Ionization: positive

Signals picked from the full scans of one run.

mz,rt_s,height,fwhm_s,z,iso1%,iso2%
740.710,1023,1.6e1,7,-,-,-
463.398,1023,1.5e1,5,-,-,-
526.537,1023,3.9e1,4,-,-,-
718.707,1023,3.8e1,7,-,-,-
487.370,1023,3.7e1,5,-,-,-
533.373,1023,2.3e1,8,-,-,-
505.436,1023,2.2e1,4,-,-,-
484.383,1023,2.0e1,6,-,-,-
111.018,1023,1.6e1,6,-,-,-
522.505,1024,4.9e1,14,-,-,-
589.548,1024,4.8e1,5,-,-,-
670.632,1024,3.7e1,7,-,-,-
612.545,1024,3.5e1,3,-,-,-
543.462,1024,3.2e1,8,-,-,-
557.469,1024,2.7e1,5,-,-,-
640.564,1024,2.5e1,5,-,-,-
498.496,1024,2.4e1,6,-,-,-
596.495,1024,1.9e1,6,-,-,-
182.190,1024,4.9e1,3,-,-,-
534.497,1024,4.4e1,12,-,-,-
539.530,1024,4.0e1,2,-,-,-
682.622,1024,3.6e1,5,-,-,-
102.130,1024,3.4e1,20,-,-,-
689.660,1024,3.3e1,5,-,-,-
445.316,1024,3.3e1,4,-,-,-
355.288,1024,2.5e1,6,-,-,-
485.376,1024,2.3e1,3,-,-,-
715.699,1024,1.8e1,5,-,-,-
627.661,1024,1.8e1,5,-,-,-
597.614,1025,4.5e1,6,-,-,-
615.572,1025,4.0e1,4,-,-,-
627.558,1025,3.1e1,4,-,-,-
684.626,1025,3.0e1,4,-,-,-
598.520,1025,2.6e1,6,-,-,-
480.457,1025,2.0e1,3,-,-,-
663.649,1025,3.8e1,3,-,-,-
643.583,1025,3.6e1,6,-,-,-
716.715,1025,2.9e1,5,-,-,-
532.479,1026,4.4e1,7,-,-,-
677.652,1026,3.7e1,3,-,-,-
